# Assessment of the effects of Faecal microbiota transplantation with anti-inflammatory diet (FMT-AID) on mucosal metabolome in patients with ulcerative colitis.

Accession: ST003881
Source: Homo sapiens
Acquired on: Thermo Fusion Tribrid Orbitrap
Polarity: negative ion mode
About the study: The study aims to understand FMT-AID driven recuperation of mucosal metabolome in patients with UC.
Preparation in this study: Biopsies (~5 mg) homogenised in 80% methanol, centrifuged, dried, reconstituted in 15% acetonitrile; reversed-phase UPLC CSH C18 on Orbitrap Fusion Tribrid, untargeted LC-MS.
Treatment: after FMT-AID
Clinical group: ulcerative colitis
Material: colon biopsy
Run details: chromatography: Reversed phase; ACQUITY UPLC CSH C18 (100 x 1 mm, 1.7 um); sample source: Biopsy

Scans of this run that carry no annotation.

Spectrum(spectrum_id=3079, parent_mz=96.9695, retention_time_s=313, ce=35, peaks=[
    (78.9587,100),
    (79.9570,76)
])

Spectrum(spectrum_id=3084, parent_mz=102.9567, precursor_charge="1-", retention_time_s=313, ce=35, peaks=[
    (51.6816,94),
    (62.7460,100),
    (67.1123,82),
    (67.7662,83),
    (86.3001,82),
    (94.6612,97)
])

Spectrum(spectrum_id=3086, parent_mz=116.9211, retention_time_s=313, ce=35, peaks=[
    (99.9255,100)
])

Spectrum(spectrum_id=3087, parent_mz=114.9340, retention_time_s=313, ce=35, peaks=[
    (53.1386,11),
    (55.5667,10),
    (56.4160,9),
    (60.5083,10),
    (64.2070,12),
    (76.5040,10),
    (90.8326,11),
    (92.2254,11),
    (97.9310,100),
    (114.9336,83)
])

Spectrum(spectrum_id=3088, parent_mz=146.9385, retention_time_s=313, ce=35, peaks=[
    (61.9880,100),
    (100.9255,5),
    (100.9331,5),
    (102.9319,21),
    (102.9373,5),
    (130.8642,4)
])

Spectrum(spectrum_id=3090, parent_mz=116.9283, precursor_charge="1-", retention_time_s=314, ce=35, peaks=[
    (99.9255,100),
    (116.9281,87)
])

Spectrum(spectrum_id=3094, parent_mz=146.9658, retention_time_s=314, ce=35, peaks=[
    (61.9880,100),
    (66.0764,4),
    (100.9255,5),
    (102.9316,18)
])

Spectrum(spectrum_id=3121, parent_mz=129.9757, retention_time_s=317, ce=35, peaks=[
    (61.9880,100),
    (88.0399,17),
    (90.8716,9),
    (97.9309,11)
])

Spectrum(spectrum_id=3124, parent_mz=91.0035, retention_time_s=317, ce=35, peaks=[
    (56.5816,83),
    (57.9029,82),
    (58.4129,80),
    (62.1629,100),
    (62.3997,77),
    (63.0244,94),
    (67.3781,82),
    (76.8748,81)
])

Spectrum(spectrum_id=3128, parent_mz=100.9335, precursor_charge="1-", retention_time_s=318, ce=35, peaks=[
    (58.6849,76),
    (83.8917,72),
    (86.0368,100),
    (97.0238,73)
])

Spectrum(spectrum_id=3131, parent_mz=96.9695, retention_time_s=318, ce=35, peaks=[
    (78.9587,100),
    (79.9570,88)
])

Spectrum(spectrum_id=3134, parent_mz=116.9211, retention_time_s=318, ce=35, peaks=[
    (99.9255,100),
    (100.9256,4)
])

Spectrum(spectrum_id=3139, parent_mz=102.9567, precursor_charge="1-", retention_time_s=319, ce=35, peaks=[
    (56.5108,81),
    (58.0177,89),
    (63.4723,90),
    (72.2018,100),
    (74.6489,94),
    (80.8343,84),
    (100.9342,86),
    (101.4335,82)
])

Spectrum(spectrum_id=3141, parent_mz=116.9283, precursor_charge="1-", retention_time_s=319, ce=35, peaks=[
    (99.9254,100),
    (116.9282,92)
])

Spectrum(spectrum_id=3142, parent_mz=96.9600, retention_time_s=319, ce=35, peaks=[
    (78.9587,40),
    (79.9570,37),
    (96.9598,100)
])

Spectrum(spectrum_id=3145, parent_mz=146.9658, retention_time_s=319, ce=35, peaks=[
    (61.9880,100),
    (89.0239,5),
    (100.9257,5),
    (100.9330,4),
    (102.9317,21)
])

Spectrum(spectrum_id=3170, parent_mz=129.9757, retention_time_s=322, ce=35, peaks=[
    (61.9881,100),
    (62.8701,7),
    (71.2801,7),
    (88.0399,21),
    (108.1585,8)
])

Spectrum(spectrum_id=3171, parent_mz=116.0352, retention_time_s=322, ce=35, peaks=[
    (99.9254,100)
])

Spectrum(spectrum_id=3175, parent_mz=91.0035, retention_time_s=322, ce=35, peaks=[
    (57.7848,83),
    (58.0874,96),
    (58.5116,90),
    (66.0344,84),
    (73.6632,93),
    (79.8613,89),
    (81.0924,100),
    (84.4372,91)
])

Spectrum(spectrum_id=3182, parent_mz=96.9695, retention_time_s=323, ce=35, peaks=[
    (78.9587,100),
    (79.9570,91)
])

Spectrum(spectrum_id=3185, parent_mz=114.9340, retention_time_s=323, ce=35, peaks=[
    (53.4593,8),
    (54.7081,8),
    (64.3501,10),
    (65.2944,9),
    (72.3139,9),
    (97.9310,100),
    (114.9337,90)
])

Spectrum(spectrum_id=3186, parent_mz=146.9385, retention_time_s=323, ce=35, peaks=[
    (61.9880,100),
    (84.9069,5),
    (89.0241,7),
    (102.9315,35),
    (102.9373,10)
])

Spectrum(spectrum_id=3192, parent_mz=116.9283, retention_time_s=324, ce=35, peaks=[
    (99.9254,100),
    (116.9281,96)
])

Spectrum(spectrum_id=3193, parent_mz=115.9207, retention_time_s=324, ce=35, peaks=[
    (99.9255,100),
    (115.9203,76)
])

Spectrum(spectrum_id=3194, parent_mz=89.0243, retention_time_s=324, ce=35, peaks=[
    (56.4208,3),
    (89.0241,100)
])

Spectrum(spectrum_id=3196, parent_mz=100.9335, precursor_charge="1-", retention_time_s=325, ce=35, peaks=[
    (54.0878,86),
    (55.1637,94),
    (64.2085,100),
    (68.9424,92),
    (72.3151,95),
    (76.7646,88),
    (77.5907,85),
    (77.6004,91)
])

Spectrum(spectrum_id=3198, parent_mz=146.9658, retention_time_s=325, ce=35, peaks=[
    (59.9986,9),
    (61.9880,100),
    (66.0189,8),
    (76.8719,8),
    (91.9615,8),
    (102.9316,52)
])

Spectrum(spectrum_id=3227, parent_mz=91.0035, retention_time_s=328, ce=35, peaks=[
    (52.9136,100),
    (73.0889,92),
    (78.9816,91),
    (80.0671,94)
])

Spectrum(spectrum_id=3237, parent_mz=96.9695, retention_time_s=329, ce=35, peaks=[
    (78.9587,100),
    (79.9570,88)
])

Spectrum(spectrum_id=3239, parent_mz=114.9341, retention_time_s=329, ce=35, peaks=[
    (58.9894,8),
    (97.9311,100),
    (103.0151,9),
    (114.9336,84)
])

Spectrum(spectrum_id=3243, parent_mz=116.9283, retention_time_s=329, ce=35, peaks=[
    (99.9254,100),
    (116.9281,97)
])

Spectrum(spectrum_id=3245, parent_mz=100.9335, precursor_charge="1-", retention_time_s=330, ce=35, peaks=[
    (50.9733,95),
    (54.5151,91),
    (62.4612,88),
    (70.8569,100),
    (79.1300,92)
])

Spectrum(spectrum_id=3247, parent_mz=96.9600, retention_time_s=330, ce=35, peaks=[
    (78.9587,38),
    (79.9570,38),
    (96.9598,100)
])

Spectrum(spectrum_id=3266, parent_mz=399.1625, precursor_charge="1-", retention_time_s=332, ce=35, peaks=[
    (52.9840,7),
    (61.9880,100),
    (96.9691,9),
    (104.9287,10),
    (118.9672,8),
    (158.0218,7),
    (160.8413,7),
    (303.2790,8)
])

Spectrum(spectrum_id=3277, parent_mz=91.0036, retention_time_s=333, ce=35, peaks=[
    (59.0837,100),
    (62.1529,97),
    (71.6959,100),
    (89.0159,98)
])

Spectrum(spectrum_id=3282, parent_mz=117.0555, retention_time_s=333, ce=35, peaks=[
    (99.9255,100)
])

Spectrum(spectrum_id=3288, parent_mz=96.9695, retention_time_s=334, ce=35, peaks=[
    (78.9587,99),
    (79.9570,100)
])

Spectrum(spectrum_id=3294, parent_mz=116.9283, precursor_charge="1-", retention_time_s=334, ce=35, peaks=[
    (99.9254,100),
    (116.9281,89)
])

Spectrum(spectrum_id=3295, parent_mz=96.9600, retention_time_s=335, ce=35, peaks=[
    (78.9587,40),
    (79.9570,35),
    (96.9597,100)
])

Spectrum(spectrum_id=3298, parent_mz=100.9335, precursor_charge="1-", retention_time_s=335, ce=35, peaks=[
    (50.2602,86),
    (60.3011,100),
    (64.3889,82),
    (64.9649,79),
    (66.3447,81),
    (80.3970,83),
    (88.0979,84)
])

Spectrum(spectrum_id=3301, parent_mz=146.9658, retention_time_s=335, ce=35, peaks=[
    (61.9880,100),
    (100.9253,6),
    (100.9332,5),
    (102.9317,25),
    (102.9375,5),
    (146.9654,8)
])

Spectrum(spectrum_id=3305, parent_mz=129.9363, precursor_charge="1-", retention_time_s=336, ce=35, peaks=[
    (61.1496,8),
    (61.9881,100),
    (88.0398,12)
])

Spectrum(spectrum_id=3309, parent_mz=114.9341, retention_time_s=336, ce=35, peaks=[
    (60.9013,6),
    (88.8690,7),
    (97.9310,100),
    (114.9337,92)
])

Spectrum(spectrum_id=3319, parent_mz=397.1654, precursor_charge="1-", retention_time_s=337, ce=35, peaks=[
    (61.9880,100),
    (102.9330,56),
    (108.0498,12),
    (146.1921,13),
    (146.9229,27),
    (192.9281,13),
    (265.8263,12),
    (308.3433,13),
    (337.1253,17),
    (350.3124,12)
])

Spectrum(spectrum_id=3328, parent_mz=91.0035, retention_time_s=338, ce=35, peaks=[
    (65.9648,94),
    (65.9957,78),
    (70.9193,100)
])

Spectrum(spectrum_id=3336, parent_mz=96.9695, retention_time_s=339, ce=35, peaks=[
    (78.9587,100),
    (79.9570,98)
])

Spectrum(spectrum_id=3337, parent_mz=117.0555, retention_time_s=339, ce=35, peaks=[
    (99.9255,100)
])

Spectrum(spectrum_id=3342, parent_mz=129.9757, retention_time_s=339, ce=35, peaks=[
    (61.9880,100),
    (73.1077,9),
    (84.9934,8),
    (88.0400,27),
    (93.9971,9)
])

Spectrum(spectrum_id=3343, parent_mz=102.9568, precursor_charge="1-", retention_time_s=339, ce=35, peaks=[
    (50.6667,76),
    (65.2297,91),
    (71.8979,91),
    (74.9613,83),
    (79.7351,89),
    (80.2511,100)
])

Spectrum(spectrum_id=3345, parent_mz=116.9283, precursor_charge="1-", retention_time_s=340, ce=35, peaks=[
    (99.9254,100),
    (116.9281,82)
])

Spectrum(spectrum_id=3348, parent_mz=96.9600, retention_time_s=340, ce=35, peaks=[
    (78.9587,39),
    (79.9570,36),
    (96.9598,100)
])
